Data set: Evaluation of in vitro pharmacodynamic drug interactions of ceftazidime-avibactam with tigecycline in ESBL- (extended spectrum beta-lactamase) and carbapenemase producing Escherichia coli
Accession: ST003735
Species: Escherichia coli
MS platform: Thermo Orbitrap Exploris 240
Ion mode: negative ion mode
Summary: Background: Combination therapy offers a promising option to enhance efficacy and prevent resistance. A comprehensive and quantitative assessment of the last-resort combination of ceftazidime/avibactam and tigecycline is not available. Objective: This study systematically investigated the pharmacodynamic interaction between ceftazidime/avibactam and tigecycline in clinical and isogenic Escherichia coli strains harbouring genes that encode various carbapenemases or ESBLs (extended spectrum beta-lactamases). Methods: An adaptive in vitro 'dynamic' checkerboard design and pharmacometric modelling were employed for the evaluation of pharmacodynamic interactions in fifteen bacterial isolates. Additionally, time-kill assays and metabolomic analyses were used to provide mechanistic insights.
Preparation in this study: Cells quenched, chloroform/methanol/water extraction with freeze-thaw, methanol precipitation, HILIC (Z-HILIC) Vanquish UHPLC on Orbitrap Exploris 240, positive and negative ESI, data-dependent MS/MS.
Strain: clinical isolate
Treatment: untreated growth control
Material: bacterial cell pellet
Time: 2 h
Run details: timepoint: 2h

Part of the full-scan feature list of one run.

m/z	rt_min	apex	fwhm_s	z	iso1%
116.929	18.94	1.0e6	5	-	-
145.052	18.96	2.7e5	2	-	-
90.010	18.96	2.5e5	2	-	-
66.010	18.96	2.2e5	2	-	-
67.030	18.96	2.2e5	4	-	-
131.036	18.96	1.6e5	4	-	-
136.863	18.98	1.4e5	21	-	-
132.057	19.01	4.4e5	4	1	6
145.052	19.01	3.9e5	4	1	6
130.041	19.01	2.7e5	4	1	9
131.036	19.01	2.2e5	4	-	-
148.052	19.01	2.1e5	6	-	-
134.072	19.01	1.1e5	4	-	-
107.025	19.01	1.1e5	7	-	-
144.057	19.01	1.1e5	6	-	-
116.026	19.01	9.2e4	4	-	-
104.026	19.01	8.2e4	7	-	-
90.010	19.04	2.4e5	4	-	-
66.010	19.04	2.2e5	4	-	-
141.017	19.05	5.7e5	12	-	-
227.105	19.05	8.3e4	4	-	-
155.002	19.10	9.6e5	4	-	-
131.036	19.11	2.8e5	3	-	-
142.041	19.11	8.7e4	2	-	-
136.863	19.14	1.3e5	10	-	-
83.025	19.18	1.9e6	2	-	-
210.079	19.19	1.6e5	12	-	-
189.078	19.19	1.6e5	13	-	-
185.083	19.19	1.5e5	13	-	-
212.094	19.19	1.3e5	12	-	-
214.074	19.19	1.1e5	10	-	-
187.063	19.19	1.1e5	12	-	-
252.101	19.19	7.9e4	3	-	-
90.010	19.20	4.4e5	6	-	-
65.999	19.20	4.3e5	7	-	-
116.026	19.20	2.4e5	6	-	-
104.026	19.20	1.8e5	5	-	-
91.030	19.22	1.0e6	4	1	5
107.036	19.22	9.7e5	4	-	-
133.052	19.22	3.9e5	4	1	9
148.052	19.22	3.2e5	4	-	-
108.020	19.22	2.0e5	7	-	-
144.057	19.22	2.0e5	4	-	-
138.067	19.22	1.9e5	4	-	-
134.073	19.22	1.8e5	4	-	-
108.057	19.22	1.6e5	4	-	-
149.047	19.22	1.3e5	4	-	-
81.046	19.22	1.2e5	6	-	-
169.052	19.22	8.3e4	12	-	-
243.100	19.22	8.0e4	13	-	-
109.041	19.23	1.2e6	4	-	-
145.052	19.23	8.0e5	4	-	-
132.057	19.23	7.1e5	4	1	8
124.052	19.23	5.9e5	6	-	-
171.068	19.23	5.6e5	13	-	-
130.041	19.23	4.9e5	4	1	9
157.052	19.23	4.7e5	12	-	-
159.068	19.23	4.1e5	13	-	-
131.036	19.23	4.1e5	4	-	-
118.041	19.23	3.8e5	4	-	-
123.057	19.23	3.1e5	4	-	-
105.046	19.23	2.8e5	4	-	-
121.052	19.23	2.7e5	4	-	-
110.036	19.23	2.7e5	4	-	-
136.052	19.23	2.7e5	4	-	-
134.036	19.23	2.7e5	4	-	-
147.068	19.23	2.5e5	4	-	-
96.057	19.23	1.6e5	4	-	-
162.068	19.23	1.5e5	9	-	-
161.083	19.23	1.5e5	6	-	-
146.073	19.23	1.2e5	5	-	-
211.074	19.23	9.4e4	9	-	-
121.041	19.23	8.4e4	10	-	-
164.047	19.23	7.9e4	12	-	-
61.018	19.24	2.1e6	2	-	-
155.002	19.24	8.9e5	4	-	-
173.083	19.24	2.3e5	12	1	9
172.063	19.24	2.1e5	12	1	12
213.090	19.24	2.1e5	9	1	14
200.094	19.24	1.5e5	12	-	-
216.089	19.24	1.2e5	9	-	-
237.090	19.24	1.1e5	9	-	-
196.063	19.24	1.0e5	12	-	-
239.105	19.24	9.3e4	13	-	-
73.030	19.25	7.3e5	19	-	-
116.929	19.27	9.9e5	10	-	-
158.073	19.28	8.5e4	12	-	-
67.030	19.29	3.7e5	6	-	-
131.036	19.29	3.2e5	6	-	-
90.010	19.29	3.0e5	3	-	-
66.010	19.29	2.8e5	3	-	-
122.036	19.29	2.1e5	6	-	-
104.026	19.29	1.5e5	6	-	-
99.020	19.29	1.3e5	5	-	-
137.036	19.29	1.1e5	3	-	-
93.009	19.29	9.6e4	6	-	-
155.002	19.30	8.9e5	6	-	-
141.017	19.30	5.7e5	9	-	-
61.018	19.31	2.0e6	6	-	-
136.863	19.32	1.4e5	9	-	-
198.079	19.34	2.7e5	12	-	-
225.090	19.34	2.0e5	12	-	-
141.017	19.37	5.5e5	3	-	-
136.863	19.37	1.3e5	14	-	-
61.018	19.38	2.0e6	6	-	-
109.041	19.38	1.1e6	4	1	5
91.030	19.38	9.9e5	4	1	5
107.036	19.38	8.7e5	4	1	4
145.052	19.38	7.2e5	3	-	-
132.057	19.38	6.6e5	4	-	-
124.052	19.38	5.6e5	4	-	-
130.041	19.38	4.2e5	4	-	-
120.057	19.38	4.0e5	4	1	8
118.041	19.38	3.8e5	4	-	-
105.046	19.38	3.1e5	4	-	-
148.052	19.38	2.9e5	4	-	-
147.068	19.38	2.4e5	4	-	-
150.067	19.38	2.2e5	4	-	-
144.057	19.38	1.7e5	4	-	-
104.026	19.38	1.6e5	4	-	-
96.057	19.38	1.5e5	4	-	-
146.073	19.38	1.2e5	10	-	-
107.038	19.38	1.1e5	4	-	-
155.002	19.39	8.9e5	3	-	-
131.036	19.39	3.4e5	3	-	-
134.072	19.39	1.5e5	4	-	-
161.083	19.39	1.4e5	4	-	-
149.047	19.39	1.2e5	8	-	-
155.002	19.43	9.5e5	4	-	-
65.015	19.48	2.1e6	3	-	-
210.079	19.48	1.8e5	4	-	-
185.084	19.48	1.6e5	4	-	-
188.094	19.48	1.1e5	4	-	-
204.089	19.48	8.8e4	4	-	-
90.010	19.49	3.8e5	3	-	-
66.010	19.49	3.4e5	3	-	-
131.036	19.49	2.6e5	9	-	-
99.020	19.49	1.7e5	4	-	-
108.020	19.49	1.7e5	4	-	-
93.010	19.49	1.3e5	8	-	-
137.036	19.49	9.9e4	8	-	-
116.929	19.51	9.0e5	3	-	-
61.018	19.52	2.1e6	11	-	-
145.052	19.55	5.8e5	9	-	-
83.025	19.56	2.1e6	8	-	-
213.090	19.56	2.1e5	3	-	-
225.090	19.56	2.0e5	3	-	-
183.068	19.56	1.8e5	2	-	-
104.026	19.56	1.3e5	9	-	-
187.063	19.56	1.3e5	3	-	-
237.090	19.56	1.1e5	2	-	-
214.074	19.56	1.0e5	2	-	-
169.052	19.56	1.0e5	2	-	-
211.074	19.56	9.4e4	2	-	-
239.105	19.56	8.8e4	3	-	-
155.002	19.62	9.5e5	10	-	-
141.017	19.62	5.8e5	4	-	-
136.863	19.63	1.1e5	4	-	-
61.018	19.64	2.0e6	4	-	-
134.865	19.64	2.8e5	99	-	-
73.030	19.67	8.2e5	27	-	-
109.041	19.71	1.4e6	3	-	-
107.036	19.71	1.0e6	3	-	-
145.052	19.71	9.2e5	3	-	-
132.057	19.71	7.1e5	3	-	-
130.041	19.71	5.5e5	3	-	-
131.036	19.71	5.1e5	3	-	-
120.057	19.71	4.9e5	3	-	-
118.041	19.71	4.8e5	3	-	-
105.046	19.71	3.9e5	3	-	-
90.010	19.71	3.8e5	3	-	-
147.068	19.71	2.9e5	3	-	-
173.083	19.71	2.8e5	4	-	-
150.067	19.71	2.7e5	3	-	-
116.026	19.71	2.2e5	3	-	-
138.067	19.71	2.1e5	4	-	-
144.057	19.71	2.0e5	3	-	-
104.026	19.71	2.0e5	3	-	-
134.072	19.71	1.9e5	3	-	-
108.057	19.71	1.8e5	3	-	-
96.057	19.71	1.7e5	3	-	-
146.072	19.71	1.3e5	3	-	-
117.021	19.71	9.9e4	4	-	-
158.072	19.71	9.2e4	3	-	-
164.083	19.71	8.6e4	3	-	-
182.047	19.71	7.8e4	3	-	-
65.015	19.73	1.8e6	3	-	-
136.863	19.74	1.5e5	6	-	-
107.036	19.77	1.0e6	3	-	-
145.052	19.77	9.1e5	3	-	-
131.036	19.77	4.2e5	4	-	-
136.863	19.79	1.4e5	5	-	-
155.002	19.82	8.9e5	2	-	-
194.949	19.82	1.1e5	6	-	-
107.036	19.83	1.2e6	3	-	-
132.057	19.83	7.9e5	7	-	-
130.041	19.83	5.4e5	7	-	-
118.041	19.83	4.7e5	7	-	-
131.036	19.83	4.7e5	3	-	-
66.010	19.83	4.0e5	3	-	-
